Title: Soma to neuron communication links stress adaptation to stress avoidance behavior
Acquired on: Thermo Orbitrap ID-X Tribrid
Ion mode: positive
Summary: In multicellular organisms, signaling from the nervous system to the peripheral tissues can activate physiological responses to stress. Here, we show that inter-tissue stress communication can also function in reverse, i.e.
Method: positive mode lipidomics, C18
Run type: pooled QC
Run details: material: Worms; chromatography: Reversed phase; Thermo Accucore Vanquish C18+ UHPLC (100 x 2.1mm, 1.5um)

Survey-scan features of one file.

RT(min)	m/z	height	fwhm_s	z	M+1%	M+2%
19.20	626.6080	5.4e5	6	-	-	-
19.20	856.6786	4.5e5	6	1	48	-
19.20	926.7800	2.5e5	8	-	-	-
19.23	750.6602	1.7e6	8	1	50	13
19.23	862.6914	7.0e5	8	1	52	15
19.23	727.5844	4.6e5	8	1	49	-
19.23	782.6444	2.2e5	6	-	-	-
19.25	792.7071	4.2e5	8	-	-	-
19.25	414.2695	1.7e5	102	-	-	-
19.28	967.7556	3.8e5	11	1	41	-
19.28	900.7645	3.5e5	35	1	70	-
19.28	943.6783	1.7e5	6	-	-	-
19.28	956.7656	1.7e5	9	-	-	-
19.28	979.7499	1.5e5	6	-	-	-
19.30	776.6760	1.7e6	6	1	52	16
19.30	753.5996	4.3e5	6	1	50	-
19.30	798.6602	4.3e5	11	1	63	-
19.30	818.7226	3.2e5	8	-	-	-
19.30	789.6713	2.9e5	6	-	-	-
19.30	906.7746	2.4e5	24	1	67	-
19.33	710.6289	1.8e6	14	1	51	9
19.33	784.7180	1.8e6	6	1	54	-
19.33	755.6654	1.1e6	6	1	48	-
19.33	719.5944	9.3e5	6	-	-	-
19.33	738.6597	6.8e5	14	1	62	-
19.33	798.7329	6.6e5	5	-	-	-
19.33	676.6235	1.8e5	6	-	-	-
19.33	813.6792	1.6e5	9	-	-	-
19.36	676.6596	7.5e5	5	-	-	-
19.36	992.7697	6.8e5	6	1	68	29
19.36	969.6940	2.6e5	5	-	-	-
19.36	684.6132	2.3e5	8	-	-	-
19.36	956.8277	2.1e5	11	1	78	-
19.38	824.6757	8.4e5	8	1	53	-
19.38	1008.7985	4.6e5	8	1	68	26
19.38	928.7958	4.3e5	14	1	79	-
19.38	862.7485	4.2e5	15	1	70	-
19.38	812.7331	2.2e5	8	-	-	-
19.38	920.7904	2.1e5	30	1	75	-
19.41	890.7799	1.4e6	9	1	61	-
19.41	928.7370	5.4e5	8	1	61	-
19.41	926.7226	5.2e5	6	1	62	-
19.41	982.7823	2.8e5	14	-	-	-
19.41	939.7831	1.6e5	17	-	-	-
19.41	728.6907	1.5e5	11	-	-	-
19.43	896.7482	1.1e6	6	1	71	38
19.43	868.7169	9.4e5	6	1	80	-
19.43	662.6444	8.5e5	6	1	54	-
19.43	786.6602	6.7e5	24	1	51	-
19.43	732.7223	4.4e5	6	1	55	-
19.43	700.6596	4.2e5	8	-	-	-
19.43	690.6759	3.4e5	8	1	43	-
19.43	746.7379	3.1e5	6	-	-	-
19.43	520.3476	2.7e5	46	-	-	-
19.43	344.2430	2.1e5	207	-	-	-
19.43	372.2743	2.0e5	195	-	-	-
19.43	770.7380	1.8e5	9	-	-	-
19.43	562.3581	1.8e5	33	-	-	-
19.43	532.3477	1.7e5	17	-	-	-
19.43	703.6709	1.6e5	6	-	-	-
19.46	652.6595	9.9e5	6	1	39	-
19.46	850.6910	7.5e5	12	1	60	-
19.46	914.7799	3.9e5	18	1	76	-
19.46	446.3109	3.9e5	108	-	-	-
19.46	1020.7968	2.0e5	11	-	-	-
19.48	1032.7980	9.1e5	6	1	64	30
19.48	664.6237	3.9e5	8	-	-	-
19.48	734.7012	1.6e5	6	-	-	-
19.51	964.7380	1.6e6	6	1	72	-
19.51	886.7489	2.0e5	46	1	61	-
19.51	983.7859	1.9e5	18	-	-	-
19.53	726.6965	1.7e6	11	1	50	-
19.53	664.6599	1.2e6	6	1	51	-
19.53	844.6776	2.7e5	8	1	49	-
19.53	932.7899	2.5e5	20	1	75	-
19.56	774.6601	9.3e5	18	1	57	-
19.56	813.6792	6.8e5	9	-	-	-
19.56	702.6391	2.1e5	8	-	-	-
19.58	904.7958	1.2e6	14	1	58	-
19.58	741.5999	5.4e5	9	1	56	-
19.58	840.7077	3.5e5	6	-	-	-
19.58	942.8120	3.5e5	9	-	-	-
19.58	698.6289	3.3e5	11	1	50	-
19.58	919.6776	2.3e5	9	1	66	-
19.58	944.7620	2.3e5	8	-	-	-
19.61	718.6704	1.3e6	6	1	49	-
19.61	726.6755	1.2e6	6	-	-	-
19.61	752.6763	1.2e6	8	1	50	11
19.61	760.7172	9.4e5	6	-	-	-
19.61	806.7226	8.2e5	9	1	57	-
19.61	888.7643	7.7e5	11	1	63	-
19.61	650.6443	6.9e5	6	-	-	-
19.61	754.7067	5.6e5	6	-	-	-
19.61	794.7229	5.3e5	8	1	47	-
19.61	720.7223	4.7e5	6	-	-	-
19.61	917.7991	4.6e5	12	-	-	-
19.61	820.7384	4.6e5	12	-	-	-
19.61	673.6122	3.0e5	6	-	-	-
19.61	729.5999	2.9e5	8	1	49	-
19.63	800.6757	1.6e6	12	1	59	-
19.63	852.7643	2.1e5	9	1	65	-
19.66	996.7983	7.7e5	9	1	62	24
19.66	848.7332	2.3e5	20	-	-	-
19.66	684.6131	2.1e5	9	-	-	-
19.66	1083.9034	1.5e5	18	-	-	-
19.68	968.7695	1.6e6	6	1	66	32
19.68	760.7534	1.5e6	5	-	-	-
19.68	717.6863	1.1e6	6	-	-	-
19.68	659.6333	1.0e6	5	-	-	-
19.68	626.6077	5.3e5	9	-	-	-
19.68	696.6859	4.3e5	6	1	38	-
19.68	945.6937	3.8e5	6	-	-	-
19.68	654.6395	3.1e5	9	-	-	-
19.68	926.7797	2.9e5	15	1	70	-
19.68	609.5813	2.8e5	11	-	-	-
19.68	981.7652	2.7e5	5	-	-	-
19.68	946.8068	2.0e5	18	1	71	-
19.71	858.6938	4.9e5	6	1	52	-
19.71	678.6760	4.5e5	14	-	-	-
19.71	865.7676	3.1e5	31	-	-	-
19.73	832.7383	1.2e6	6	1	52	-
19.73	767.6152	9.6e5	6	1	50	-
19.73	846.7540	7.7e5	6	-	-	-
19.73	893.7991	6.7e5	20	-	-	-
19.73	970.8175	4.1e5	9	-	-	-
19.73	652.6237	4.1e5	9	1	39	-
19.76	930.7531	1.4e6	9	1	71	22
19.76	876.7642	6.6e5	26	1	49	-
19.76	907.6778	6.1e5	8	1	58	-
19.76	728.6549	5.3e5	6	-	-	-
19.76	866.7801	3.3e5	9	1	84	-
19.79	838.6911	1.6e6	8	1	60	-
19.79	864.7068	1.4e6	17	1	60	-
19.79	1010.8140	1.1e6	8	1	68	-
19.79	666.6754	7.3e5	6	-	-	-
19.79	1016.8031	6.4e5	6	1	74	-
19.79	712.6447	4.4e5	9	1	53	-
19.79	994.7845	3.0e5	11	1	61	-
19.79	740.6658	2.8e5	6	-	-	-
19.79	943.8132	2.4e5	63	-	-	-
19.79	1097.9191	2.2e5	14	1	65	-
19.79	394.2797	1.8e5	67	-	-	-
19.79	1022.8136	1.6e5	12	1	83	-
19.81	716.6547	1.3e6	11	1	54	-
19.81	984.7984	6.9e5	9	1	81	29
19.81	744.6863	4.6e5	6	1	56	-
19.81	661.6128	3.8e5	8	1	41	-
19.81	726.6512	3.5e5	6	-	-	-
19.81	786.7328	3.4e5	11	-	-	-
19.81	720.7218	2.2e5	23	-	-	-
19.81	474.3059	1.6e5	52	-	-	-
19.84	706.6705	8.2e5	8	1	52	-
19.84	748.7171	6.9e5	8	1	50	-
19.84	702.6755	6.6e5	8	1	52	-
19.84	878.7798	6.6e5	8	1	58	-
19.84	762.7323	3.1e5	6	1	55	-
19.84	772.7535	2.9e5	6	1	59	-
19.84	940.7961	2.8e5	9	-	-	-
19.84	704.6548	2.6e5	15	-	-	-
19.84	730.7069	2.4e5	6	-	-	-
19.84	683.5944	2.3e5	6	-	-	-
19.84	793.6310	1.6e5	18	-	-	-
19.84	786.7688	1.6e5	8	-	-	-
19.84	1071.9034	1.6e5	9	1	65	-
19.84	895.6775	1.5e5	15	-	-	-
19.86	820.7385	1.3e6	8	1	59	-
19.86	755.6153	7.8e5	6	1	54	-
19.86	934.8057	2.0e5	18	1	62	-
19.86	948.8220	1.6e5	8	-	-	-
19.89	880.7951	4.1e5	8	-	-	-
19.89	921.6933	2.5e5	11	-	-	-
19.91	918.8113	1.6e6	8	1	60	-
19.91	827.6948	1.3e6	8	-	-	-
19.91	846.7538	1.2e6	9	-	-	-
19.91	890.7799	9.1e5	28	1	61	-
19.91	781.6311	8.3e5	8	1	54	-
19.91	956.8268	4.3e5	9	1	62	-
19.91	818.7055	2.7e5	6	-	-	-
19.91	984.8583	1.8e5	14	1	78	-
19.91	1085.9186	1.7e5	20	1	66	-
19.91	1019.8226	1.6e5	14	-	-	-
19.94	892.7958	1.3e6	6	-	-	-
19.94	946.8424	4.7e5	12	-	-	-
19.94	727.6640	3.5e5	6	-	-	-
19.94	624.6284	3.4e5	12	1	42	-
19.94	857.6618	2.7e5	6	1	48	-
19.94	1099.9333	2.4e5	18	1	66	-
19.94	836.7332	2.0e5	27	1	64	-
19.94	882.7433	1.5e5	8	-	-	-
19.96	736.7176	1.6e6	6	1	49	-
19.96	998.8150	1.2e6	6	1	71	-
19.96	954.7539	1.1e6	6	1	58	-
19.96	649.6126	1.0e6	5	-	-	-
19.96	933.6934	8.4e5	8	-	-	-
19.96	908.7600	2.8e5	9	-	-	-
19.96	884.6815	2.1e5	6	-	-	-
19.96	844.7252	1.9e5	12	-	-	-
19.96	807.6466	1.7e5	11	-	-	-
19.99	692.6912	1.1e6	9	1	55	-
19.99	640.6235	3.7e5	6	-	-	-
19.99	710.7016	3.5e5	11	-	-	-
19.99	883.6779	2.3e5	11	-	-	-
19.99	949.8028	2.1e5	6	-	-	-
19.99	924.7651	2.0e5	34	-	-	-
20.02	733.6811	1.7e6	5	1	54	-
20.02	834.7541	1.3e6	12	1	60	-
20.02	697.6099	1.2e6	5	-	-	-
20.02	647.6332	1.1e6	8	1	42	-
20.02	690.6754	1.1e6	8	1	51	-
20.02	769.6311	5.7e5	8	1	47	-
20.02	794.7134	4.7e5	12	-	-	-
20.02	760.7534	3.8e5	12	-	-	-
20.02	728.6909	2.5e5	8	-	-	-
20.02	706.6894	2.0e5	8	-	-	-
20.04	850.7481	3.4e5	12	1	59	-
20.04	761.7571	3.1e5	6	-	-	-
20.04	718.7051	2.5e5	8	-	-	-
20.04	680.6910	2.3e5	9	-	-	-
20.04	870.7442	2.3e5	14	-	-	-
20.04	845.6622	2.2e5	12	1	65	-
20.07	906.8110	1.5e6	8	1	59	-
20.07	932.8266	1.2e6	12	1	58	-
20.07	916.7954	8.9e5	21	1	62	-
20.07	947.7094	7.2e5	6	1	58	-
20.07	1012.8315	6.6e5	6	1	77	-
20.07	983.7810	6.0e5	8	-	-	-
20.07	781.6309	6.0e5	8	-	-	-
20.07	944.8259	5.8e5	12	1	65	-
20.07	960.8581	4.8e5	11	1	55	-
20.07	1111.9345	2.5e5	17	1	82	-
20.07	982.8184	2.4e5	9	-	-	-
20.07	941.7990	2.1e5	34	-	-	-
20.07	986.8730	2.1e5	11	1	75	-
20.07	972.8578	1.9e5	34	1	92	-
20.07	504.3164	1.8e5	64	-	-	-
20.09	1024.8291	7.1e5	8	1	69	-
20.09	896.7596	3.1e5	8	-	-	-
20.09	963.8183	2.3e5	17	-	-	-
20.09	881.7988	2.2e5	12	-	-	-
20.09	871.6779	2.0e5	14	-	-	-
20.12	968.7696	1.7e6	12	1	80	-
20.12	719.7019	1.7e6	5	-	-	-
20.12	726.6600	7.8e5	6	1	50	-
20.12	788.7486	7.4e5	8	1	52	21
20.12	934.7741	5.7e5	9	-	-	-
20.12	746.7019	5.4e5	6	1	55	-
20.12	974.8158	4.7e5	8	1	56	-
20.12	909.6932	3.5e5	11	-	-	-
20.12	910.6970	3.3e5	5	-	-	-
20.12	996.8000	2.1e5	9	-	-	-
20.12	897.6928	2.1e5	12	-	-	-
20.14	392.2875	1.4e6	326	-	-	-
20.14	822.7541	9.5e5	9	1	44	-
20.14	781.7112	9.0e5	8	1	30	-
20.14	654.6391	8.9e5	6	-	-	-
20.14	724.7174	7.9e5	6	-	-	-
20.14	666.6392	7.4e5	6	1	56	-
20.14	954.8106	2.8e5	15	-	-	-
20.14	1095.9393	2.7e5	9	-	-	-
20.14	833.6619	2.4e5	8	-	-	-
20.14	757.6312	2.3e5	11	-	-	-
20.14	938.7799	2.1e5	18	-	-	-
20.14	949.8610	1.8e5	18	-	-	-
20.17	920.8260	1.0e6	8	1	58	27
20.17	994.8180	7.7e5	6	1	62	-
20.17	898.7847	6.0e5	14	1	56	-
20.17	988.8315	4.9e5	11	1	76	-
20.17	894.8100	4.8e5	8	-	-	-
20.17	859.6778	4.2e5	6	1	51	-
20.17	923.7083	3.7e5	9	-	-	-
20.17	1000.8313	3.5e5	14	1	89	-
20.17	958.8419	2.7e5	44	1	86	-
20.17	383.3307	2.2e5	250	-	-	-
20.17	838.7483	1.8e5	9	-	-	-
20.19	732.7228	1.4e6	6	1	59	-
20.19	795.6465	1.1e6	6	1	48	-
20.19	930.8105	8.3e5	9	1	75	-
20.19	948.7912	4.9e5	11	-	-	-
20.19	460.3630	3.9e5	149	-	-	-
20.19	464.3731	3.9e5	108	1	46	-
20.19	935.7086	3.3e5	9	1	67	-
20.19	502.3372	2.5e5	40	-	-	-
20.19	974.8731	2.5e5	26	1	85	-
20.19	970.8437	2.0e5	11	-	-	-
20.22	885.6934	4.3e5	11	1	77	-
20.22	1013.8331	3.8e5	9	1	85	-
20.22	922.7726	3.3e5	12	-	-	-
20.22	912.7643	2.3e5	11	1	80	-
20.22	434.3109	2.2e5	99	-	-	-
20.24	972.8004	9.9e5	11	1	71	-
20.24	996.8331	8.2e5	8	1	74	-
20.24	886.7811	6.7e5	24	-	-	-
20.24	982.8187	4.2e5	9	-	-	-
20.24	730.7068	3.2e5	8	1	58	-
20.24	402.2847	3.0e5	113	-	-	-
20.24	821.6621	2.8e5	12	1	66	-
20.24	420.2953	1.9e5	86	-	-	-
20.24	284.2946	1.5e5	131	-	-	-
20.24	534.3633	1.5e5	55	-	-	-
20.27	908.8227	3.3e5	11	-	-	-
20.27	432.3316	2.7e5	79	-	-	-
20.27	257.1681	2.6e5	105	-	-	-
20.27	949.7254	2.1e5	8	-	-	-
20.27	488.3578	1.7e5	32	-	-	-
20.27	438.2693	1.6e5	14	-	-	-
20.30	970.7854	1.2e6	8	-	-	-
20.30	722.6842	6.3e5	5	-	-	-
20.30	783.6464	6.3e5	8	-	-	-
20.30	685.6094	6.2e5	6	-	-	-
20.30	776.7490	5.7e5	8	1	50	-
20.30	736.7181	5.5e5	11	-	-	-
20.30	736.7529	4.6e5	15	1	43	-
20.30	744.6860	4.5e5	9	1	54	-
20.30	666.6755	4.2e5	6	-	-	-
20.30	947.8448	4.0e5	14	1	78	-
20.30	734.7015	4.0e5	8	-	-	-
20.30	872.7573	4.0e5	11	-	-	-
20.30	751.5613	3.7e5	154	-	-	-
20.30	406.2797	3.4e5	130	-	-	-
20.30	847.6775	3.4e5	11	1	54	-
20.30	464.3214	2.6e5	75	-	-	-
20.30	694.7076	2.4e5	8	-	-	-
20.30	448.3265	1.9e5	54	-	-	-
20.30	444.3317	1.8e5	46	-	-	-
20.30	486.3422	1.7e5	69	-	-	-
20.30	524.3426	1.5e5	18	-	-	-
20.32	950.8164	8.8e5	12	1	86	-
20.32	924.7986	8.1e5	8	-	-	-
20.32	913.8039	7.9e5	11	-	-	-
20.32	809.6622	7.2e5	6	1	57	-
20.32	910.7751	6.2e5	11	-	-	-
20.32	926.7799	3.4e5	9	1	77	-
20.32	480.3954	3.0e5	58	-	-	-
20.32	504.3528	2.5e5	40	-	-	-
20.32	644.4941	2.5e5	86	-	-	-
20.32	393.2907	2.2e5	151	-	-	-
20.32	989.8928	1.7e5	26	-	-	-
20.32	534.3269	1.6e5	27	-	-	-
20.35	976.8319	1.7e6	8	1	61	-
20.35	984.7999	1.5e6	8	1	72	-
20.35	911.7085	5.8e5	8	1	63	-
20.35	1026.8470	4.4e5	6	1	79	-
20.35	984.8338	3.8e5	11	-	-	-
20.35	460.3266	2.9e5	73	-	-	-
20.35	835.6772	2.5e5	11	1	77	-
20.35	488.3215	2.0e5	100	-	-	-
20.37	936.7906	8.3e5	8	-	-	-
20.37	1010.8489	4.3e5	8	-	-	-
20.37	737.7210	3.9e5	11	-	-	-
20.37	962.8725	2.6e5	14	1	70	-
20.37	861.6933	2.2e5	12	-	-	-
20.40	934.8410	8.8e5	6	1	50	17
20.40	837.7727	8.4e5	9	-	-	-
20.40	797.6622	5.4e5	8	1	44	-
20.40	1469.3409	4.8e5	6	-	-	-
20.40	1443.3237	2.7e5	8	-	-	-
20.40	988.8889	2.2e5	21	-	-	-
20.42	804.7786	1.7e6	6	1	44	-
20.42	720.7211	1.6e6	6	1	48	-
20.42	668.6549	1.3e6	9	1	50	-
20.42	738.7325	1.2e6	6	1	52	-
20.42	1097.9546	6.8e5	8	1	110	-
20.42	733.7182	6.6e5	8	-	-	-
20.42	718.7069	6.2e5	9	1	43	-
20.42	1083.9395	6.1e5	6	1	84	-
20.42	873.6932	5.6e5	6	1	58	-
20.42	906.8110	4.7e5	8	-	-	-
20.42	436.2536	1.8e5	12	-	-	-
20.42	1002.9043	1.7e5	12	-	-	-
20.45	990.8476	1.6e6	11	1	53	-
20.45	748.7171	1.2e6	8	1	62	-
20.45	961.8009	1.1e6	9	-	-	-
20.45	1004.8629	8.5e5	8	1	85	-
20.45	703.6596	6.8e5	6	-	-	-
20.45	1002.8471	4.8e5	11	1	81	-
20.45	746.7016	4.5e5	8	-	-	-
20.45	925.7252	3.1e5	9	-	-	-
20.45	416.3004	3.1e5	58	-	-	-
20.45	362.2535	1.9e5	43	-	-	-
20.45	976.8868	1.9e5	17	-	-	-
20.45	472.3265	1.5e5	78	-	-	-
20.47	479.3922	1.4e6	72	-	-	-
20.47	1085.9543	6.7e5	6	1	81	-
20.47	1017.8657	5.1e5	8	-	-	-
20.47	1016.8634	3.9e5	11	-	-	-
20.47	921.8312	2.4e5	15	-	-	-
20.47	536.3426	1.8e5	95	-	-	-
20.47	280.1623	1.8e5	43	-	-	-
20.47	267.1589	1.6e5	8	-	-	-
20.50	734.7380	1.6e6	6	1	51	-
20.50	998.8487	1.3e6	8	1	77	32
20.50	974.8155	9.2e5	8	1	77	-
20.50	614.4835	5.9e5	38	-	-	-
20.50	887.7086	5.5e5	8	-	-	-
20.50	986.8171	4.9e5	9	-	-	-
20.50	785.6626	3.4e5	5	-	-	-
20.50	444.2953	2.4e5	136	-	-	-
20.50	1028.8618	2.0e5	17	-	-	-
20.50	494.4107	1.9e5	32	-	-	-
20.50	342.2273	1.5e5	96	-	-	-
